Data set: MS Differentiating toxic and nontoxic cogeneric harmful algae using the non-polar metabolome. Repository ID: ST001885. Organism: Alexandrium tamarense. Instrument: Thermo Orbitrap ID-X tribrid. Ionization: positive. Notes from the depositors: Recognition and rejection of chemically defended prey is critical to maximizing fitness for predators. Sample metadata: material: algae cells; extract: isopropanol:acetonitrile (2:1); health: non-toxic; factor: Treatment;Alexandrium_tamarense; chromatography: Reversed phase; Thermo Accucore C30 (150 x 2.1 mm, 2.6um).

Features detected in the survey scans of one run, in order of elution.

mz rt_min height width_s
1247.853 6.80 4.0e5 3
964.760 6.80 4.0e5 4
944.755 6.81 3.7e6 4
918.740 6.81 2.5e6 5
1014.833 6.81 1.7e6 4
479.392 6.81 1.1e6 12
1028.849 6.81 1.1e6 4
913.632 6.81 7.4e5 4
776.641 6.81 5.4e5 4
808.703 6.81 4.2e5 4
848.698 6.81 4.1e5 4
847.646 6.82 1.8e6 5
1000.797 6.82 6.4e5 6
917.725 6.82 6.3e5 5
1561.138 6.82 5.7e5 3
1371.032 6.82 4.4e5 4
1170.818 6.83 3.6e6 3
950.744 6.83 2.7e6 6
1149.758 6.83 2.7e6 4
917.579 6.83 2.2e6 4
1078.865 6.83 1.7e6 4
856.703 6.83 1.4e6 7
954.812 6.83 7.8e5 2
926.745 6.83 7.0e5 6
1090.865 6.83 6.6e5 2
1535.174 6.83 6.4e5 2
1006.807 6.83 6.0e5 3
1008.765 6.83 5.2e5 4
926.781 6.83 4.7e5 9
1049.727 6.83 4.6e5 3
860.732 6.83 4.6e5 8
619.527 6.84 2.8e6 2
930.719 6.84 2.7e6 8
1064.849 6.84 2.6e6 4
1216.065 6.84 2.3e6 2
906.719 6.84 1.7e6 8
579.535 6.84 1.6e6 3
959.753 6.84 7.6e5 7
1212.113 6.84 7.1e5 2
537.572 6.85 3.5e6 3
624.677 6.85 2.0e6 3
1007.289 6.85 1.6e6 3
638.692 6.85 1.3e6 3
832.703 6.85 6.2e5 3
926.724 6.85 4.3e5 3
955.700 6.85 4.1e5 6
764.640 6.85 4.1e5 2
1070.787 6.86 3.6e6 3
1000.760 6.86 2.5e6 6
896.677 6.86 1.6e6 6
873.680 6.86 1.3e6 3
940.739 6.86 1.1e6 4
1176.901 6.86 8.1e5 4
1536.185 6.86 6.4e5 3
1218.366 6.86 5.6e5 3
1753.322 6.86 5.4e5 4
1122.785 6.87 3.6e6 4
1196.834 6.87 1.9e6 3
1801.334 6.87 1.5e6 3
904.603 6.87 6.2e5 4
955.621 6.87 5.2e5 5
783.648 6.87 4.5e5 4
1308.913 6.88 2.1e6 3
1146.818 6.88 1.8e6 3
1851.350 6.88 1.5e6 3
976.739 6.88 7.4e5 3
1749.303 6.89 2.2e6 3
1754.259 6.89 1.7e6 3
850.713 6.89 1.6e6 3
990.755 6.89 1.5e6 4
946.692 6.89 1.4e6 3
846.661 6.89 1.2e6 6
1699.287 6.89 7.6e5 3
563.588 6.89 4.7e5 4
1856.304 6.89 4.4e5 3
1705.247 6.89 4.1e5 2
1148.800 6.89 3.9e5 3
872.734 6.90 4.6e5 3
1062.797 6.90 3.9e5 3
820.646 6.91 3.2e6 3
882.719 6.91 2.6e6 5
1096.802 6.91 1.9e6 4
908.734 6.91 1.6e6 7
928.739 6.91 1.5e6 3
929.743 6.91 1.5e6 2
1022.754 6.91 1.3e6 3
1647.257 6.91 1.3e6 3
952.796 6.91 9.8e5 4
874.692 6.91 6.8e5 3
859.722 6.91 6.8e5 6
1652.212 6.91 6.2e5 3
966.812 6.91 5.0e5 4
900.766 6.91 4.3e5 3
956.625 6.91 4.2e5 4
974.781 6.91 4.0e5 9
984.765 6.91 3.1e6 9
830.688 6.91 1.6e6 6
942.754 6.91 1.2e6 3
808.645 6.91 1.2e6 3
863.616 6.91 9.7e5 3
1166.866 6.91 8.8e5 3
960.765 6.91 8.7e5 5
890.687 6.91 8.0e5 6
1010.781 6.91 6.2e5 3
853.574 6.91 6.0e5 3
989.721 6.91 5.1e5 8
1414.083 6.91 4.4e5 3
1002.812 6.92 1.4e6 5
938.692 6.92 6.4e5 3
954.718 6.92 4.4e5 4
928.652 6.92 4.0e5 3
371.316 6.93 1.8e6 19
392.288 6.93 1.7e6 13
1016.828 6.93 7.7e5 5
279.159 6.93 7.2e5 8
553.439 6.93 6.3e5 5
436.342 6.93 6.2e5 10
1178.917 6.94 2.1e6 4
744.593 6.94 1.3e6 4
1192.881 6.94 1.3e6 5
915.647 6.94 1.2e6 3
914.723 6.94 1.1e6 2
839.674 6.94 8.4e5 4
900.729 6.94 7.8e5 9
1293.386 6.94 7.6e5 3
338.342 6.94 5.1e5 14
889.632 6.95 3.3e6 3
834.718 6.95 2.5e6 3
553.441 6.95 1.1e6 3
980.770 6.95 9.8e5 7
994.786 6.95 7.0e5 4
1075.850 6.95 5.5e5 4
894.697 6.95 4.5e5 5
1292.384 6.95 3.9e5 6
982.750 6.96 2.1e6 5
965.663 6.96 1.7e6 4
899.695 6.96 1.7e6 5
780.629 6.96 1.5e6 7
860.734 6.96 1.1e6 6
946.771 6.96 9.4e5 3
552.433 6.96 6.2e5 6
1016.849 6.96 5.0e5 4
768.672 6.96 4.7e5 4
796.646 6.96 4.0e5 6
964.739 6.97 1.9e6 5
1030.786 6.97 1.7e6 4
872.677 6.97 1.6e6 8
1044.802 6.97 1.3e6 4
972.707 6.97 9.3e5 4
1052.828 6.97 7.7e5 4
922.761 6.97 4.6e5 6
1081.308 6.98 3.6e6 4
948.708 6.98 3.3e6 3
990.833 6.98 2.7e6 4
1095.324 6.98 8.8e5 4
1082.328 6.98 7.5e5 2
855.590 6.98 6.5e5 3
1707.262 6.98 6.2e5 2
1753.333 6.98 5.6e5 5
746.630 6.98 4.7e5 4
1783.293 6.98 4.5e5 2
1778.338 6.98 4.3e5 3
978.833 6.99 3.5e6 3
822.661 6.99 2.6e6 3
1004.849 6.99 1.5e6 4
1651.288 6.99 1.2e6 2
890.724 6.99 1.2e6 3
1656.243 6.99 9.0e5 3
876.708 6.99 6.1e5 3
889.690 6.99 5.2e5 3
1313.048 6.99 4.7e5 3
917.579 7.00 1.3e6 3
958.750 7.00 1.2e6 17
1218.948 7.00 8.1e5 3
848.676 7.00 8.1e5 2
886.750 7.00 7.9e5 2
944.770 7.00 7.2e5 3
947.774 7.00 6.6e5 4
890.693 7.00 5.0e5 2
1701.304 7.00 4.6e5 4
854.687 7.00 4.3e5 3
1108.803 7.00 4.2e5 3
884.734 7.01 2.7e6 8
810.661 7.01 1.4e6 9
747.608 7.01 7.5e5 3
892.703 7.01 6.5e5 5
750.582 7.01 5.8e5 6
740.619 7.01 5.7e5 6
856.594 7.01 5.3e5 3
952.760 7.01 5.1e5 6
1089.865 7.01 5.1e5 4
917.800 7.01 4.8e5 5
1042.805 7.01 4.1e5 3
796.682 7.02 3.8e6 4
712.588 7.02 2.9e6 4
832.703 7.02 2.9e6 7
1573.967 7.02 2.2e6 3
992.792 7.02 1.4e6 4
1085.847 7.02 5.8e5 5
837.658 7.02 5.7e5 4
